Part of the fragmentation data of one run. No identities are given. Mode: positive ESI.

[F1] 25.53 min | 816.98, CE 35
(241.92, 8);(343.90, 12);(345.83, 15);(347.86, 6);(437.90, 37);(438.76, 9);(439.83, 100);(440.87, 19);(441.87, 37);(442.97, 6);(443.93, 6);(457.44, 9);(533.90, 14);(535.91, 7);(566.86, 4);(618.92, 8);(641.02, 4)

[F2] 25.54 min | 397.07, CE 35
(148.95, 4);(226.91, 5);(271.04, 14);(311.01, 18);(353.01, 100);(354.00, 13)

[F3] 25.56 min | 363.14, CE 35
(271.97, 4);(344.83, 5);(345.15, 5);(345.99, 100);(347.03, 11)

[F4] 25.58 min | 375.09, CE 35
(126.90, 80);(307.90, 100)

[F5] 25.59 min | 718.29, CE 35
(216.99, 5);(247.06, 5);(279.05, 11);(291.00, 9);(296.12, 5);(311.04, 62);(312.09, 7);(322.99, 49);(324.07, 13);(340.96, 96);(341.55, 5);(341.90, 11);(358.70, 23);(358.90, 17);(359.77, 5);(437.05, 5);(487.05, 5);(499.19, 5);(502.96, 7);(520.81, 100);(521.94, 14);(545.82, 4);(553.59, 7);(553.87, 8);(555.68, 4);(557.05, 4);(602.71, 6);(629.14, 6);(671.50, 5);(674.49, 5);(675.84, 4);(682.30, 4);(698.86, 7);(699.88, 18);(700.40, 7);(700.72, 8)

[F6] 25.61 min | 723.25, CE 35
(381.08, 14);(383.10, 9);(543.14, 53);(544.10, 12);(545.14, 100);(546.17, 28);(547.08, 5);(561.05, 28);(562.05, 6);(703.87, 4);(705.10, 4)

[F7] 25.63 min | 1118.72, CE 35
(692.59, 15);(710.68, 22);(785.76, 15);(810.36, 18);(841.07, 14);(857.50, 18);(891.79, 15);(892.85, 22);(927.50, 13);(936.12, 13);(937.37, 19);(942.60, 16);(945.25, 14);(947.21, 19);(953.27, 22);(956.23, 15);(964.45, 41);(970.26, 26);(1005.03, 13);(1013.79, 24);(1016.76, 19);(1029.45, 34);(1030.23, 44);(1031.58, 25);(1052.55, 13);(1055.09, 12);(1058.87, 33);(1066.77, 12);(1081.04, 22);(1085.25, 13);(1095.96, 23);(1099.54, 14);(1100.14, 27);(1100.42, 18);(1100.90, 21);(1101.35, 100)

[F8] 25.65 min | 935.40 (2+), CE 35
(477.07, 6);(704.16, 7);(722.18, 13);(795.08, 5);(803.14, 38);(803.67, 34);(811.97, 10);(812.28, 6);(812.61, 11);(843.78, 6);(851.28, 10);(852.69, 9);(853.21, 25);(853.66, 9);(854.02, 5);(861.65, 100);(862.19, 71);(878.83, 5);(917.28, 15);(917.86, 20);(918.21, 18);(1014.22, 6);(1019.22, 11);(1148.33, 20);(1149.33, 10);(1235.41, 7);(1236.38, 7);(1292.51, 5);(1393.40, 16);(1394.27, 8);(1394.55, 8);(1494.42, 6);(1495.41, 5);(1623.43, 10);(1623.67, 9);(1624.64, 7)

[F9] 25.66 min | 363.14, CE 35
(344.79, 7);(345.09, 8);(345.97, 100);(346.99, 10)

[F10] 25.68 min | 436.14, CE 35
(138.96, 8);(171.00, 57);(194.99, 17);(237.03, 5);(260.94, 6);(382.89, 24);(393.70, 6);(399.90, 4);(417.93, 4);(418.78, 100)

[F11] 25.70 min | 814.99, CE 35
(242.00, 9);(243.87, 5);(343.84, 12);(345.97, 15);(437.87, 100);(438.91, 17);(439.82, 100);(440.86, 8);(441.86, 21);(455.53, 5);(457.28, 4);(457.50, 7);(457.76, 4);(531.80, 16);(532.92, 4);(533.90, 13);(616.78, 5);(616.99, 5);(619.02, 7);(737.77, 7);(784.58, 6);(795.74, 5)

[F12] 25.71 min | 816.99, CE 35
(241.91, 8);(243.91, 5);(343.82, 12);(345.89, 19);(347.89, 6);(437.85, 52);(438.78, 8);(439.11, 6);(439.88, 100);(440.82, 15);(441.03, 14);(441.93, 60);(442.75, 4);(443.92, 5);(455.38, 5);(457.05, 6);(457.42, 8);(531.86, 8);(533.85, 14);(535.91, 13);(618.82, 5);(619.03, 5);(769.85, 4);(786.39, 5)

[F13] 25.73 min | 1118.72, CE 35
(548.70, 35);(575.39, 30);(608.13, 21);(609.22, 22);(723.12, 29);(740.85, 33);(788.84, 33);(818.96, 27);(821.96, 25);(822.88, 23);(841.51, 23);(874.05, 29);(901.12, 24);(907.09, 33);(909.94, 42);(971.91, 23);(977.12, 23);(997.64, 21);(1002.79, 21);(1003.18, 19);(1029.09, 33);(1045.85, 35);(1054.73, 28);(1058.00, 34);(1059.50, 25);(1072.27, 24);(1078.32, 23);(1083.43, 29);(1091.59, 33);(1098.21, 20);(1099.39, 100);(1099.78, 22);(1100.09, 76);(1100.50, 20);(1101.15, 85);(1101.39, 74)

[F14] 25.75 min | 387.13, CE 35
(226.99, 4);(301.04, 5);(343.00, 100);(344.08, 15)

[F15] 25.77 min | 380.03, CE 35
(309.92, 13);(310.91, 43);(311.85, 100);(312.82, 13)

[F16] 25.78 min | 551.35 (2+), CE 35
(324.06, 76);(325.11, 13);(415.18, 13);(437.96, 18);(438.73, 18);(463.13, 15);(477.62, 14);(477.78, 13);(486.85, 13);(494.65, 18);(495.14, 20);(499.73, 17);(508.65, 22);(509.60, 20);(510.61, 14);(511.00, 16);(513.49, 15);(514.96, 16);(533.29, 17);(538.13, 15);(539.94, 12);(541.77, 13);(575.30, 23);(631.80, 22);(676.40, 18);(680.44, 13);(690.14, 24);(720.33, 13);(732.83, 18);(778.25, 100);(778.82, 17);(779.23, 46);(779.44, 31);(859.29, 17);(988.32, 16);(989.21, 19)

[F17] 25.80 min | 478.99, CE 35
(437.90, 100);(438.82, 17);(455.47, 7)

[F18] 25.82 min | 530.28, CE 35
(170.90, 10);(186.04, 7);(189.00, 6);(202.11, 8);(213.96, 66);(214.97, 8);(256.06, 18);(296.98, 12);(300.09, 10);(317.08, 93);(318.13, 20);(396.68, 6);(415.10, 100);(416.10, 16);(466.14, 12);(466.76, 6);(469.13, 26);(470.05, 6);(470.27, 7);(482.69, 11);(482.96, 13);(483.96, 6);(484.72, 7);(486.05, 7);(487.14, 12);(487.61, 13);(488.04, 9);(488.27, 9);(488.51, 11);(488.84, 11);(489.59, 7);(496.88, 6);(512.04, 9);(512.31, 6);(512.56, 6);(516.40, 7)

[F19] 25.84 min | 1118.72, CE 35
(322.18, 22);(450.73, 13);(566.97, 31);(610.87, 18);(648.15, 13);(664.64, 22);(681.50, 13);(694.04, 19);(840.58, 16);(865.82, 15);(870.64, 34);(870.82, 16);(875.27, 18);(896.27, 16);(907.32, 24);(910.43, 22);(914.88, 19);(915.66, 27);(938.94, 14);(942.42, 14);(953.94, 13);(963.03, 13);(984.73, 14);(985.06, 14);(997.23, 20);(1004.61, 16);(1006.41, 19);(1020.66, 22);(1036.78, 14);(1060.64, 14);(1067.70, 37);(1072.14, 13);(1074.06, 17);(1081.30, 19);(1099.45, 31);(1101.36, 100)

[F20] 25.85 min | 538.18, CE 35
(206.86, 24);(218.82, 18);(230.96, 22);(236.87, 20);(237.08, 21);(248.94, 43);(260.97, 27);(284.70, 24);(284.97, 33);(302.85, 20);(320.85, 17);(327.00, 38);(344.93, 81);(352.56, 32);(352.92, 63);(362.56, 17);(362.87, 26);(374.85, 20);(380.78, 21);(388.51, 19);(388.80, 27);(397.95, 20);(405.85, 26);(430.92, 23);(448.81, 26);(449.09, 18);(466.79, 23);(484.87, 24);(490.88, 100);(491.87, 28);(492.12, 26);(492.92, 75);(518.79, 17);(519.65, 26);(519.88, 27);(520.76, 28)

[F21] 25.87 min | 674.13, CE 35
(233.07, 43);(234.08, 10);(294.89, 7);(295.09, 7);(297.04, 100);(298.00, 27);(299.04, 39);(314.51, 4);(437.84, 9);(438.90, 7);(439.92, 27);(440.93, 6);(441.96, 13);(627.77, 5);(628.75, 4)

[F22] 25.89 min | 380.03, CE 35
(309.92, 11);(310.88, 36);(311.87, 100);(312.87, 12)

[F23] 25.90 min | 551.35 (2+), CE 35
(324.12, 79);(325.11, 14);(438.21, 22);(443.00, 13);(486.17, 14);(494.75, 15);(495.23, 11);(504.81, 11);(505.82, 19);(508.66, 16);(509.26, 45);(510.00, 20);(510.45, 22);(519.63, 30);(529.21, 21);(529.68, 11);(532.13, 11);(532.59, 11);(532.91, 12);(540.45, 20);(541.25, 12);(541.66, 23);(542.22, 24);(575.27, 16);(631.72, 17);(676.34, 15);(690.10, 16);(690.33, 14);(760.14, 16);(778.17, 100);(778.89, 21);(779.23, 34);(820.84, 12);(859.24, 18);(988.39, 38);(989.45, 13)

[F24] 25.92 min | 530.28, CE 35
(186.01, 7);(189.18, 10);(201.88, 9);(202.09, 7);(213.97, 79);(214.92, 10);(255.86, 13);(256.13, 12);(268.10, 6);(274.07, 8);(297.04, 11);(300.17, 11);(314.08, 5);(317.09, 100);(318.11, 10);(397.18, 9);(415.14, 95);(416.09, 21);(466.15, 16);(466.64, 6);(469.02, 17);(469.26, 20);(469.92, 6);(482.72, 6);(483.98, 8);(485.08, 6);(487.05, 15);(487.27, 10);(487.46, 9);(487.76, 13);(488.40, 10);(488.68, 10);(488.97, 10);(492.85, 10);(511.89, 8);(513.23, 6)

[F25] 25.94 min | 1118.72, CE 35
(545.31, 18);(608.36, 13);(664.97, 15);(711.59, 13);(733.10, 24);(740.00, 22);(782.48, 12);(823.91, 21);(830.41, 18);(859.67, 12);(860.14, 13);(860.60, 18);(904.03, 15);(909.85, 18);(932.12, 12);(937.12, 21);(949.96, 13);(954.85, 15);(985.33, 21);(989.09, 12);(1002.53, 24);(1013.12, 40);(1021.80, 13);(1022.05, 46);(1026.76, 14);(1043.15, 15);(1059.18, 27);(1070.36, 15);(1074.09, 14);(1082.43, 18);(1099.29, 27);(1099.76, 14);(1100.45, 47);(1100.82, 32);(1101.28, 100);(1101.48, 95)

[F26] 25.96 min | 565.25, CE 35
(173.03, 6);(190.99, 17);(209.00, 6);(227.05, 100);(228.00, 6);(271.05, 4);(388.91, 42);(389.88, 5);(476.03, 6);(476.45, 11);(476.78, 4);(503.17, 5);(523.67, 6);(533.97, 5);(534.68, 6);(535.18, 5);(546.91, 10);(548.23, 5);(548.96, 6);(549.17, 5)

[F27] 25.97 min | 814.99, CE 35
(241.98, 8);(243.95, 13);(341.99, 4);(343.90, 20);(345.88, 22);(346.87, 4);(347.86, 6);(437.90, 94);(438.83, 13);(439.85, 100);(440.92, 11);(441.90, 30);(455.38, 4);(455.63, 8);(457.17, 7);(457.54, 6);(531.87, 23);(533.70, 8);(533.98, 12);(616.67, 5);(616.94, 6);(618.90, 5);(619.08, 4);(725.22, 6);(728.55, 5);(737.73, 5);(739.14, 4);(746.48, 4);(767.68, 5);(768.82, 7);(796.23, 5);(797.26, 4)

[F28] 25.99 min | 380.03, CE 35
(309.92, 11);(310.90, 45);(311.86, 100);(312.82, 12);(332.92, 9)

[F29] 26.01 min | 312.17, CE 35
(162.83, 8);(195.01, 12);(196.92, 5);(203.92, 12);(204.80, 5);(205.86, 8);(208.82, 5);(208.96, 4);(209.91, 6);(211.02, 8);(226.86, 5);(236.88, 6);(238.96, 4);(245.04, 6);(245.99, 24);(246.96, 24);(247.91, 23);(253.00, 15);(255.06, 5);(266.91, 8);(267.95, 8);(268.89, 12);(269.89, 35);(270.86, 10);(271.65, 5);(271.99, 5);(282.92, 19);(283.90, 47);(284.96, 6);(290.54, 5);(293.98, 8);(294.83, 100);(295.81, 5)

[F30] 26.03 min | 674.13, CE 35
(233.14, 50);(234.15, 7);(295.08, 8);(297.01, 100);(298.01, 15);(298.95, 37);(299.90, 5);(314.75, 5);(437.82, 6);(438.08, 4);(439.96, 34);(440.90, 5);(441.96, 11);(511.15, 5);(626.88, 5);(656.75, 4)

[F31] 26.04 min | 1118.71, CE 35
(418.78, 20);(509.58, 25);(545.03, 17);(647.24, 24);(665.53, 17);(681.31, 18);(683.30, 20);(763.49, 34);(794.21, 25);(843.31, 18);(859.40, 23);(875.21, 20);(918.67, 25);(942.24, 18);(945.77, 25);(955.61, 19);(970.12, 26);(1003.16, 18);(1003.78, 27);(1021.87, 51);(1028.21, 57);(1060.51, 28);(1060.97, 26);(1068.27, 25);(1071.15, 19);(1074.70, 18);(1078.94, 24);(1082.13, 24);(1083.37, 17);(1088.64, 21);(1090.15, 45);(1093.82, 33);(1099.40, 79);(1099.78, 21);(1100.35, 28);(1101.41, 100)

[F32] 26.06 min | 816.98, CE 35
(242.04, 6);(343.88, 8);(345.87, 18);(347.82, 10);(437.82, 38);(438.69, 5);(438.98, 5);(439.82, 100);(440.89, 11);(441.84, 35);(442.99, 6);(443.92, 6);(457.44, 7);(457.74, 4);(531.92, 4);(533.83, 15);(535.82, 6);(618.91, 5);(786.36, 4)

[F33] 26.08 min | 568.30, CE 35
(173.09, 18);(175.04, 73);(191.07, 26);(193.14, 5);(208.99, 51);(226.26, 6);(226.93, 100);(273.15, 9);(325.09, 6);(327.58, 5);(335.13, 10);(370.87, 12);(388.70, 19);(475.21, 6);(482.76, 8);(505.65, 7);(505.81, 7);(521.05, 5);(526.91, 12);(527.67, 6);(528.64, 11);(528.82, 13);(530.90, 7);(532.04, 7);(536.48, 7);(539.26, 9);(540.32, 6);(541.23, 68);(545.56, 6);(548.83, 10);(549.19, 10);(550.03, 8);(550.87, 17);(557.03, 10);(557.97, 6);(561.27, 15)

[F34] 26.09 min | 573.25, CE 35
(202.95, 11);(393.14, 90);(394.10, 23);(395.07, 32);(396.23, 11);(411.11, 100);(412.04, 15);(439.91, 10);(441.88, 13);(452.91, 9);(453.22, 13);(483.85, 10);(491.55, 7);(526.73, 7);(527.04, 16);(529.12, 7);(530.82, 15);(531.85, 6);(532.92, 8);(534.19, 20);(534.72, 13);(535.17, 11);(535.90, 16);(537.83, 12);(542.21, 34);(542.55, 10);(542.77, 14);(543.14, 6);(543.90, 9);(553.93, 10);(554.95, 11);(559.21, 9);(561.19, 66);(561.73, 23);(562.05, 30);(562.71, 8)

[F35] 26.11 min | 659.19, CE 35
(362.70, 16);(422.78, 7);(432.95, 5);(561.16, 7);(561.91, 5);(612.92, 100);(613.98, 12)

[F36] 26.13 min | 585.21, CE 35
(439.09, 100);(440.08, 19);(554.25, 5);(554.80, 9);(555.19, 7);(555.65, 4);(574.22, 5);(574.74, 5);(575.27, 4)

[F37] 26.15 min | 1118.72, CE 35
(569.87, 24);(609.14, 22);(637.33, 16);(666.32, 16);(682.78, 27);(802.69, 22);(808.73, 25);(822.60, 29);(837.78, 15);(842.40, 45);(876.40, 17);(901.03, 17);(905.96, 17);(910.67, 16);(944.12, 20);(944.42, 24);(954.75, 24);(979.49, 54);(984.64, 23);(992.82, 17);(1021.45, 18);(1022.27, 21);(1024.75, 16);(1053.04, 26);(1058.04, 18);(1060.91, 21);(1071.17, 16);(1071.88, 16);(1075.68, 22);(1081.30, 33);(1081.88, 16);(1099.26, 20);(1099.68, 19);(1100.50, 19);(1101.38, 100);(1101.85, 48)

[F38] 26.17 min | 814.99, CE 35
(241.95, 13);(243.91, 4);(341.95, 4);(343.85, 22);(345.81, 18);(347.78, 7);(437.86, 92);(438.84, 14);(439.87, 100);(440.65, 5);(440.90, 9);(441.91, 23);(455.68, 5);(457.26, 5);(457.49, 7);(457.73, 4);(531.95, 11);(532.97, 4);(533.91, 13);(535.92, 4);(617.02, 6);(619.02, 7);(738.23, 5);(768.83, 5);(769.85, 5);(804.19, 7);(804.39, 6)

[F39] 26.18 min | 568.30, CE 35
(173.01, 17);(175.05, 48);(191.04, 24);(209.05, 59);(226.97, 100);(370.65, 10);(370.87, 10);(371.17, 4);(387.86, 5);(388.62, 13);(388.90, 11);(443.89, 4);(522.89, 5);(526.76, 5);(539.04, 5);(541.12, 12);(541.32, 7);(548.36, 5);(550.09, 5);(555.48, 5)

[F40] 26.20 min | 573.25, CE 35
(393.09, 100);(394.12, 18);(395.12, 31);(396.05, 10);(411.13, 80);(412.10, 22);(441.83, 7);(453.20, 17);(492.96, 7);(527.00, 11);(527.88, 12);(530.62, 9);(530.86, 10);(531.59, 10);(532.67, 7);(534.91, 9);(535.13, 15);(536.86, 8);(540.32, 12);(540.69, 7);(542.26, 25);(542.77, 18);(543.05, 8);(553.87, 14);(554.92, 11);(555.12, 14);(555.37, 9);(555.62, 10);(555.95, 10);(559.45, 9);(561.13, 44);(561.39, 36);(561.85, 15);(562.14, 9);(562.50, 7);(562.63, 7)

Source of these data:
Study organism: Lotus japonicus
Instrument: LTQ-FT (Thermo Fisher Scientific)
Sample: tissue: stem; ecotype: MG-20; organism: Lotus japonicus
Dataset: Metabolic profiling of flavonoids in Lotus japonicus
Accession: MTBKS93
